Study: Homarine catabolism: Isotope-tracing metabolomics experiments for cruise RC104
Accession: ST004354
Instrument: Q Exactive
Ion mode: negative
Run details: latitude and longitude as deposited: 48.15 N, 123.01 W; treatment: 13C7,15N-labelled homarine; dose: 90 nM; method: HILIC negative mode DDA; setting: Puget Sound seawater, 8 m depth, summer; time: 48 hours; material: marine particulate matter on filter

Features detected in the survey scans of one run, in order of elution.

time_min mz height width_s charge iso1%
11.79 112.0391 1.5e4 17 - -
11.79 310.8973 1.3e4 21 - -
11.82 61.0007 8.4e4 8 - -
11.82 155.9993 5.4e4 43 - -
11.82 353.0838 1.7e4 13 - -
11.84 75.0074 6.0e4 6 - -
11.84 211.2789 3.7e4 10 - -
11.84 61.0166 2.8e4 10 - -
11.84 98.9477 2.7e4 84 - -
11.84 272.9241 2.5e4 40 - -
11.84 127.0501 2.0e4 25 - -
11.85 121.0283 1.2e5 40 - -
11.85 191.9748 6.1e4 44 - -
11.85 287.1247 3.3e4 19 - -
11.88 267.0720 2.8e4 21 - -
11.88 241.9228 2.2e4 19 - -
11.88 104.0241 1.4e4 9 - -
11.88 92.9661 1.4e4 50 - -
11.90 95.0238 4.3e4 36 - -
11.90 131.0449 1.9e4 5 - -
11.90 103.9189 1.7e4 7 - -
11.90 134.9847 1.4e4 35 - -
11.92 120.0555 1.2e5 8 - -
11.92 148.0506 1.1e5 11 - -
11.92 121.0507 1.1e5 4 - -
11.92 134.0348 1.0e5 8 - -
11.92 131.0351 9.5e4 11 - -
11.92 130.0399 9.2e4 8 - -
11.92 122.0347 9.1e4 10 - -
11.92 118.0398 8.7e4 8 - -
11.92 136.0505 8.2e4 18 - -
11.92 163.0616 7.6e4 11 - -
11.92 150.0662 6.9e4 15 - -
11.92 123.0552 6.7e4 18 - -
11.92 157.0509 6.6e4 5 - -
11.92 159.0666 5.7e4 6 - -
11.92 147.0665 5.7e4 10 - -
11.92 171.0667 5.4e4 18 - -
11.92 124.0504 5.0e4 39 - -
11.92 110.0347 4.9e4 19 - -
11.92 175.0616 4.8e4 5 - -
11.92 93.0081 4.5e4 12 - -
11.92 90.0084 4.4e4 8 - -
11.92 162.0663 4.3e4 13 - -
11.92 121.0395 4.2e4 10 - -
11.92 108.0190 3.9e4 7 - -
11.92 189.0774 3.4e4 13 - -
11.92 144.0556 3.3e4 10 - -
11.92 96.0554 3.2e4 7 - -
11.92 116.0241 3.0e4 8 - -
11.92 133.0395 2.9e4 8 - -
11.92 198.0777 2.9e4 7 - -
11.92 138.0662 2.8e4 23 - -
11.92 146.0713 2.8e4 14 - -
11.92 135.0552 2.8e4 7 - -
11.92 108.0554 2.7e4 11 - -
11.92 202.0727 2.7e4 10 - -
11.92 119.0238 2.7e4 11 - -
11.92 172.0619 2.6e4 15 - -
11.92 134.0712 2.5e4 15 - -
11.92 177.0773 2.5e4 28 - -
11.92 89.0132 2.4e4 5 - -
11.92 190.0726 2.4e4 18 - -
11.92 187.0614 2.0e4 7 - -
11.92 165.0772 1.7e4 38 - -
11.92 156.0557 1.6e4 10 - -
11.92 119.0602 1.6e4 21 - -
11.92 166.0613 1.5e4 21 - -
11.92 150.0298 1.5e4 25 - -
11.92 200.0933 1.4e4 12 - -
11.92 255.9227 1.3e4 42 - -
11.94 195.0502 2.0e4 31 - -
11.94 129.0545 1.9e4 71 - -
11.94 263.9115 1.8e4 15 - -
11.94 157.0001 1.3e4 49 - -
11.96 214.0809 1.2e5 35 1 13
11.96 166.0534 5.5e4 171 - -
11.96 131.0449 5.1e4 5 - -
11.96 146.0237 2.4e4 109 - -
11.96 212.0256 1.7e4 60 - -
11.96 74.9884 1.4e4 53 - -
11.96 238.9483 1.4e4 24 - -
11.99 157.0510 3.3e4 18 - -
11.99 212.1312 3.3e4 29 - -
11.99 188.9536 2.8e4 40 - -
11.99 159.0665 2.4e4 6 - -
11.99 377.0853 2.3e4 26 - -
11.99 316.9013 1.6e4 39 - -
11.99 200.9530 1.4e4 34 - -
12.01 172.9759 5.7e4 45 - -
12.01 97.9721 3.5e4 14 - -
12.01 346.0554 2.2e4 35 - -
12.01 270.0655 1.9e4 47 - -
12.01 105.9881 1.5e4 55 - -
12.03 61.0013 8.4e4 6 - -
12.05 212.0941 8.8e4 10 - -
12.05 94.9629 3.3e4 27 - -
12.05 363.0782 2.3e4 26 - -
12.05 180.9572 2.0e4 18 - -
12.05 116.8987 1.4e4 18 - -
12.07 131.0450 6.8e4 21 - -
12.07 212.0176 3.3e4 26 - -
12.07 173.0446 2.3e4 30 - -
12.07 72.0203 1.9e4 13 - -
12.07 258.9439 1.9e4 34 - -
12.07 214.9331 1.7e4 40 - -
12.07 212.1226 1.6e4 34 - -
12.09 141.0003 6.1e4 14 - -
12.09 113.0231 3.9e4 43 - -
12.09 211.2790 3.8e4 15 - -
12.09 248.9650 1.8e4 39 - -
12.09 83.0489 1.6e4 16 - -
12.09 257.9472 1.6e4 38 - -
12.11 101.0595 7.5e4 39 - -
12.11 207.9524 2.9e4 19 - -
12.11 61.9979 2.8e4 11 - -
12.11 171.0253 1.4e4 20 - -
12.13 115.0752 6.8e4 59 - -
12.13 256.9464 3.8e4 39 - -
12.13 188.0556 2.4e4 19 - -
12.15 271.9006 2.0e4 8 - -
12.15 158.9553 1.4e4 36 - -
12.18 99.9245 2.3e4 52 - -
12.20 126.9036 1.8e4 11 - -
12.20 61.0141 1.5e4 9 - -
12.22 214.0806 1.2e5 28 - -
12.22 212.0547 1.0e5 47 1 12
12.22 96.9761 6.0e4 18 - -
12.22 61.0163 3.6e4 16 - -
12.22 173.9767 1.9e4 47 - -
12.24 61.0008 1.0e5 15 - -
12.24 68.0129 4.6e4 8 - -
12.24 136.8619 2.7e4 8 - -
12.24 212.0191 2.0e4 9 - -
12.24 135.0552 1.4e4 17 - -
12.27 97.0394 3.3e4 53 - -
12.27 144.0142 2.9e4 21 - -
12.27 66.0085 2.6e4 8 - -
12.27 113.0344 2.2e4 28 - -
12.27 146.0964 1.6e4 72 - -
12.29 61.1149 7.4e4 12 - -
12.29 125.8979 2.5e4 84 - -
12.29 206.1624 1.8e4 40 - -
12.31 254.0283 3.5e4 18 - -
12.31 226.0178 3.4e4 26 - -
12.31 215.0450 3.0e4 18 - -
12.31 107.0652 1.7e4 23 - -
12.31 76.9967 1.7e4 28 - -
12.33 104.0340 9.2e4 20 - -
12.33 149.0548 7.6e4 5 - -
12.33 244.0159 7.5e4 25 - -
12.33 141.0003 6.0e4 9 - -
12.33 168.0269 5.7e4 25 - -
12.33 91.0208 4.9e4 61 - -
12.33 272.0540 4.7e4 20 - -
12.33 246.0135 2.4e4 23 - -
12.33 181.0134 2.2e4 30 - -
12.33 407.0956 2.2e4 19 - -
12.33 136.9783 1.8e4 26 - -
12.33 82.9528 1.8e4 36 - -
12.33 168.0143 1.4e4 17 - -
12.35 212.0935 9.8e4 9 - -
12.35 187.0258 4.0e4 23 - -
12.35 315.0683 3.8e4 10 - -
12.35 106.0681 3.8e4 18 - -
12.35 151.0553 3.5e4 17 - -
12.35 259.9936 3.2e4 25 - -
12.35 105.0648 1.9e4 20 - -
12.35 174.8889 1.8e4 23 - -
12.38 202.0028 7.9e4 23 - -
12.38 145.0509 7.1e4 12 - -
12.38 118.0398 6.8e4 15 - -
12.38 133.0508 6.6e4 14 - -
12.38 121.0507 5.7e4 29 - -
12.38 147.0665 5.0e4 5 - -
12.38 157.0509 4.5e4 8 - -
12.38 107.0238 4.3e4 13 - -
12.38 159.0666 4.1e4 6 - -
12.38 175.0613 3.7e4 5 - -
12.38 95.0238 3.7e4 17 - -
12.38 149.0458 3.0e4 8 - -
12.38 136.8619 2.8e4 9 - -
12.38 103.0517 2.8e4 20 - -
12.38 160.0506 2.5e4 9 - -
12.38 149.0485 2.3e4 20 - -
12.38 202.0727 1.9e4 5 - -
12.38 191.0419 1.9e4 23 - -
12.38 187.0220 1.9e4 22 - -
12.38 119.0602 1.8e4 7 - -
12.38 187.0618 1.8e4 13 - -
12.38 89.0132 1.8e4 16 - -
12.38 61.0257 1.7e4 72 - -
12.38 173.0825 1.4e4 10 - -
12.40 61.1150 9.2e4 6 - -
12.40 150.0582 5.5e4 22 - -
12.40 504.1647 2.0e4 24 - -
12.40 126.9038 1.4e4 12 - -
12.42 211.2790 4.9e4 13 - -
12.42 212.8742 4.6e4 17 - -
12.42 150.0519 3.5e4 17 - -
